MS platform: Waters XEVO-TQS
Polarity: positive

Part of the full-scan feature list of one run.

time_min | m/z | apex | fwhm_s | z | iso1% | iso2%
19.63 | 166.233 | 4.9e6 | 133 | - | - | -
19.63 | 148.952 | 4.5e6 | 250 | - | - | -
19.63 | 363.753 | 4.5e6 | 38 | - | - | -
19.63 | 184.859 | 3.7e6 | 28 | - | - | -
19.69 | 212.061 | 5.3e6 | 73 | - | - | -
19.69 | 336.807 | 5.2e6 | 13 | - | - | -
19.69 | 353.960 | 4.6e6 | 117 | - | - | -
19.69 | 153.112 | 4.4e6 | 193 | - | - | -
19.69 | 148.760 | 4.2e6 | 98 | - | - | -
19.74 | 313.189 | 5.9e6 | 35 | - | - | -
19.74 | 364.009 | 5.9e6 | 275 | - | - | -
19.74 | 295.076 | 5.4e6 | 117 | - | - | -
19.74 | 114.133 | 5.3e6 | 98 | - | - | -
19.74 | 209.885 | 5.2e6 | 133 | - | - | -
19.74 | 304.292 | 4.5e6 | 28 | - | - | -
19.74 | 195.036 | 4.4e6 | 25 | - | - | -
19.74 | 207.069 | 4.2e6 | 32 | - | - | -
19.79 | 195.100 | 4.8e6 | 32 | - | - | -
19.79 | 165.593 | 4.8e6 | 158 | - | - | -
19.79 | 151.960 | 4.4e6 | 73 | - | - | -
19.84 | 278.562 | 5.8e6 | 47 | - | - | -
19.84 | 125.846 | 5.0e6 | 104 | - | - | -
19.84 | 162.905 | 4.6e6 | 25 | - | - | -
19.84 | 194.972 | 4.5e6 | 25 | - | - | -
19.84 | 201.756 | 4.4e6 | 25 | - | - | -
19.84 | 207.005 | 4.0e6 | 25 | - | - | -
19.84 | 303.716 | 3.4e6 | 19 | - | - | -
19.90 | 126.102 | 5.0e6 | 57 | - | - | -
19.90 | 165.017 | 4.9e6 | 44 | - | - | -
19.90 | 360.937 | 4.7e6 | 19 | - | - | -
19.90 | 153.048 | 4.6e6 | 41 | - | - | -
19.90 | 182.299 | 4.5e6 | 57 | - | - | -
19.90 | 162.969 | 4.5e6 | 35 | - | - | -
19.95 | 354.152 | 5.8e6 | 70 | - | - | -
19.95 | 361.065 | 5.6e6 | 25 | - | - | -
19.95 | 336.935 | 5.5e6 | 73 | - | - | -
19.95 | 152.152 | 5.3e6 | 44 | - | - | -
19.95 | 212.125 | 4.5e6 | 38 | - | - | -
19.95 | 126.870 | 4.3e6 | 35 | - | - | -
19.95 | 140.951 | 4.2e6 | 28 | - | - | -
20.00 | 295.204 | 4.9e6 | 44 | - | - | -
20.00 | 167.897 | 4.6e6 | 60 | - | - | -
20.00 | 152.792 | 4.2e6 | 19 | - | - | -
20.00 | 202.972 | 4.1e6 | 22 | - | - | -
20.00 | 364.201 | 4.0e6 | 32 | - | - | -
20.06 | 295.140 | 5.9e6 | 35 | - | - | -
20.06 | 148.888 | 5.3e6 | 38 | - | - | -
20.06 | 200.028 | 5.2e6 | 32 | - | - | -
20.06 | 242.591 | 5.2e6 | 114 | - | - | -
20.06 | 338.471 | 5.1e6 | 44 | - | - | -
20.06 | 206.941 | 4.8e6 | 41 | - | - | -
20.11 | 124.630 | 5.9e6 | 278 | - | - | -
20.11 | 363.881 | 5.5e6 | 250 | - | - | -
20.11 | 295.012 | 4.5e6 | 19 | - | - | -
20.11 | 110.997 | 4.1e6 | 22 | - | - | -
20.16 | 363.945 | 5.4e6 | 240 | - | - | -
20.16 | 125.910 | 5.2e6 | 32 | - | - | -
20.16 | 314.085 | 4.7e6 | 32 | - | - | -
20.16 | 151.896 | 4.5e6 | 41 | - | - | -
20.21 | 211.933 | 5.5e6 | 16 | - | - | -
20.21 | 313.125 | 5.3e6 | 177 | - | - | -
20.21 | 190.939 | 4.8e6 | 19 | - | - | -
20.21 | 127.062 | 4.6e6 | 57 | - | - | -
20.27 | 171.098 | 5.6e6 | 35 | - | - | -
20.27 | 209.757 | 5.2e6 | 28 | - | - | -
20.27 | 166.745 | 4.8e6 | 32 | - | - | -
20.27 | 304.868 | 4.2e6 | 47 | - | - | -
20.27 | 170.906 | 4.1e6 | 32 | - | - | -
20.27 | 141.143 | 4.0e6 | 28 | - | - | -
20.37 | 312.997 | 5.0e6 | 180 | - | - | -
20.37 | 209.821 | 4.8e6 | 28 | - | - | -
20.37 | 226.398 | 4.8e6 | 79 | - | - | -
20.37 | 336.807 | 4.3e6 | 25 | - | - | -
20.43 | 226.910 | 4.9e6 | 28 | - | - | -
20.43 | 227.102 | 4.5e6 | 22 | - | - | -
20.48 | 264.929 | 5.5e6 | 32 | - | - | -
20.53 | 243.295 | 5.8e6 | 95 | - | - | -
20.53 | 202.268 | 5.3e6 | 35 | - | - | -
20.53 | 163.033 | 5.0e6 | 19 | - | - | -
20.53 | 361.001 | 5.0e6 | 66 | - | - | -
20.53 | 246.624 | 4.7e6 | 38 | - | - | -
20.58 | 363.817 | 5.0e6 | 51 | - | - | -
20.58 | 246.688 | 4.6e6 | 38 | - | - | -
20.58 | 274.530 | 4.6e6 | 28 | - | - | -
20.58 | 170.970 | 4.0e6 | 25 | - | - | -
20.64 | 312.741 | 4.8e6 | 92 | - | - | -
20.64 | 207.133 | 4.8e6 | 32 | - | - | -
20.64 | 310.117 | 4.6e6 | 19 | - | - | -
20.69 | 113.941 | 4.3e6 | 44 | - | - | -
20.74 | 216.989 | 5.8e6 | 63 | - | - | -
20.74 | 167.001 | 4.9e6 | 51 | - | - | -
20.74 | 184.667 | 4.9e6 | 22 | - | - | -
20.74 | 247.136 | 4.7e6 | 25 | - | - | -
20.74 | 97.620 | 4.5e6 | 32 | - | - | -
20.74 | 280.034 | 4.2e6 | 32 | - | - | -
20.85 | 153.112 | 5.1e6 | 38 | - | - | -
20.85 | 170.906 | 4.6e6 | 19 | - | - | -
20.90 | 313.957 | 5.6e6 | 38 | - | - | -
20.95 | 182.299 | 5.1e6 | 35 | - | - | -
20.95 | 314.085 | 5.1e6 | 57 | - | - | -
20.95 | 246.816 | 4.8e6 | 60 | - | - | -
21.01 | 314.021 | 5.5e6 | 79 | - | - | -
21.06 | 312.997 | 5.7e6 | 32 | - | - | -
21.06 | 313.061 | 5.6e6 | 114 | - | - | -
21.06 | 252.704 | 4.9e6 | 38 | - | - | -
21.06 | 211.293 | 4.1e6 | 19 | - | - | -
21.16 | 168.025 | 5.3e6 | 32 | - | - | -
21.22 | 363.881 | 4.3e6 | 19 | - | - | -
21.27 | 146.264 | 5.5e6 | 177 | - | - | -
21.27 | 216.669 | 5.1e6 | 32 | - | - | -
21.32 | 166.233 | 5.5e6 | 38 | - | - | -
21.32 | 126.998 | 5.3e6 | 19 | - | - | -
21.32 | 209.885 | 4.9e6 | 28 | - | - | -
21.32 | 167.129 | 4.4e6 | 16 | - | - | -
21.37 | 136.407 | 5.9e6 | 25 | - | - | -
21.37 | 228.830 | 4.5e6 | 35 | - | - | -
21.43 | 201.564 | 4.8e6 | 13 | - | - | -
21.48 | 160.153 | 5.8e6 | 35 | - | - | -
21.48 | 163.993 | 5.7e6 | 25 | - | - | -
21.48 | 246.688 | 4.6e6 | 19 | - | - | -
21.53 | 359.721 | 5.5e6 | 25 | - | - | -
21.53 | 216.605 | 5.4e6 | 22 | - | - | -
21.59 | 98.260 | 4.4e6 | 16 | - | - | -
21.69 | 175.130 | 5.6e6 | 35 | - | - | -
21.69 | 101.588 | 5.5e6 | 44 | - | - | -
21.74 | 253.152 | 5.8e6 | 32 | - | - | -
21.80 | 199.516 | 5.3e6 | 16 | - | - | -
21.80 | 184.603 | 4.9e6 | 19 | - | - | -
21.85 | 145.560 | 5.7e6 | 101 | - | - | -
21.85 | 275.170 | 5.4e6 | 22 | - | - | -
21.90 | 203.804 | 5.6e6 | 38 | - | - | -
21.95 | 209.117 | 5.8e6 | 25 | - | - | -
21.95 | 345.000 | 5.2e6 | 22 | - | - | -
22.01 | 90.131 | 5.3e6 | 13 | - | - | -
22.01 | 228.638 | 4.9e6 | 22 | - | - | -
22.01 | 164.057 | 4.9e6 | 41 | - | - | -
22.01 | 303.972 | 4.5e6 | 25 | - | - | -
22.06 | 307.109 | 5.8e6 | 51 | - | - | -
22.06 | 163.929 | 5.3e6 | 28 | - | - | -
22.11 | 217.181 | 5.7e6 | 117 | - | - | -
22.17 | 212.189 | 5.5e6 | 54 | - | - | -
22.17 | 310.181 | 5.3e6 | 66 | - | - | -
22.22 | 182.299 | 5.4e6 | 51 | - | - | -
22.32 | 159.449 | 5.7e6 | 73 | - | - | -
22.32 | 326.886 | 5.5e6 | 22 | - | - | -
22.32 | 228.702 | 5.3e6 | 44 | - | - | -
22.32 | 186.779 | 5.0e6 | 41 | - | - | -
22.38 | 274.850 | 5.7e6 | 19 | - | - | -
22.43 | 198.364 | 5.7e6 | 16 | - | - | -
22.48 | 360.233 | 5.9e6 | 19 | - | - | -
22.59 | 203.164 | 5.8e6 | 19 | - | - | -
22.59 | 141.207 | 5.5e6 | 35 | - | - | -
22.64 | 175.194 | 5.6e6 | 32 | - | - | -
22.69 | 202.652 | 5.8e6 | 82 | - | - | -
22.69 | 164.569 | 5.7e6 | 25 | - | - | -
22.75 | 275.170 | 5.3e6 | 22 | - | - | -
22.80 | 274.914 | 5.9e6 | 22 | - | - | -
22.80 | 360.105 | 5.5e6 | 19 | - | - | -
22.85 | 252.512 | 5.7e6 | 22 | - | - | -
22.85 | 123.542 | 5.5e6 | 32 | - | - | -
22.85 | 209.949 | 5.2e6 | 19 | - | - | -
22.90 | 164.057 | 5.7e6 | 28 | - | - | -
22.90 | 97.556 | 5.6e6 | 79 | - | - | -
22.90 | 209.885 | 4.9e6 | 22 | - | - | -
22.90 | 346.216 | 4.8e6 | 28 | - | - | -
22.96 | 310.181 | 5.9e6 | 25 | - | - | -
22.96 | 143.127 | 5.7e6 | 51 | - | - | -
22.96 | 124.822 | 5.6e6 | 63 | - | - | -
23.01 | 144.088 | 5.4e6 | 25 | - | - | -
23.11 | 359.977 | 5.9e6 | 32 | - | - | -
23.11 | 142.295 | 4.9e6 | 41 | - | - | -
23.17 | 228.638 | 5.3e6 | 35 | - | - | -
23.22 | 327.014 | 5.3e6 | 22 | - | - | -
23.22 | 125.206 | 5.1e6 | 60 | - | - | -
23.27 | 327.846 | 5.7e6 | 73 | - | - | -
23.27 | 229.086 | 5.5e6 | 73 | - | - | -
23.38 | 274.978 | 5.9e6 | 28 | - | - | -
23.38 | 175.194 | 5.7e6 | 32 | - | - | -
23.38 | 278.754 | 5.7e6 | 25 | - | - | -
23.38 | 345.000 | 5.6e6 | 98 | - | - | -
23.38 | 111.765 | 5.2e6 | 44 | - | - | -
23.38 | 158.361 | 5.0e6 | 19 | - | - | -
23.48 | 199.516 | 5.6e6 | 41 | - | - | -
23.48 | 158.745 | 5.0e6 | 22 | - | - | -
23.54 | 144.024 | 5.9e6 | 16 | - | - | -
23.54 | 165.593 | 5.8e6 | 127 | - | - | -
23.54 | 59.089 | 5.8e6 | 19 | - | - | -
23.59 | 159.001 | 5.7e6 | 47 | - | - | -
23.64 | 360.233 | 5.6e6 | 25 | - | - | -
23.64 | 243.231 | 5.1e6 | 28 | - | - | -
23.69 | 145.304 | 5.7e6 | 70 | - | - | -
23.69 | 217.117 | 5.2e6 | 63 | - | - | -
23.69 | 155.224 | 5.0e6 | 47 | - | - | -
23.75 | 124.886 | 5.9e6 | 60 | - | - | -
23.75 | 332.839 | 5.5e6 | 16 | - | - | -
23.85 | 326.886 | 5.8e6 | 19 | - | - | -
23.85 | 144.152 | 5.5e6 | 57 | - | - | -
23.85 | 216.669 | 4.7e6 | 25 | - | - | -
23.91 | 332.903 | 5.6e6 | 22 | - | - | -
23.91 | 217.181 | 5.5e6 | 41 | - | - | -
23.91 | 144.088 | 5.5e6 | 38 | - | - | -
23.91 | 228.766 | 5.4e6 | 25 | - | - | -
23.96 | 142.615 | 5.8e6 | 16 | - | - | -
23.96 | 331.623 | 4.9e6 | 66 | - | - | -
24.01 | 306.469 | 5.1e6 | 54 | - | - | -
24.06 | 146.200 | 5.7e6 | 47 | - | - | -
24.06 | 143.191 | 5.1e6 | 35 | - | - | -
24.06 | 138.455 | 4.6e6 | 25 | - | - | -
24.12 | 154.520 | 4.4e6 | 25 | - | - | -
24.12 | 125.078 | 4.4e6 | 25 | - | - | -
24.17 | 203.228 | 5.0e6 | 35 | - | - | -
24.17 | 279.202 | 5.0e6 | 25 | - | - | -
24.17 | 333.351 | 4.9e6 | 41 | - | - | -
24.17 | 326.694 | 4.5e6 | 19 | - | - | -
24.22 | 142.295 | 5.3e6 | 47 | - | - | -
24.22 | 158.617 | 5.2e6 | 25 | - | - | -
24.22 | 243.039 | 4.9e6 | 25 | - | - | -
24.22 | 228.638 | 4.9e6 | 47 | - | - | -
24.22 | 436.847 | 4.2e6 | 51 | - | - | -
24.27 | 229.022 | 5.1e6 | 25 | - | - | -
24.38 | 142.615 | 4.9e6 | 19 | - | - | -
24.38 | 326.758 | 4.8e6 | 35 | - | - | -
24.43 | 176.922 | 5.5e6 | 32 | - | - | -
24.43 | 183.323 | 5.4e6 | 28 | - | - | -
24.43 | 139.351 | 5.2e6 | 22 | - | - | -
24.43 | 101.844 | 4.7e6 | 19 | - | - | -
24.43 | 183.387 | 4.5e6 | 32 | - | - | -
24.43 | 182.491 | 4.2e6 | 22 | - | - | -
24.49 | 58.641 | 5.7e6 | 22 | - | - | -
24.54 | 181.403 | 5.3e6 | 38 | - | - | -
24.59 | 346.152 | 5.3e6 | 28 | - | - | -
24.75 | 184.603 | 5.9e6 | 41 | - | - | -
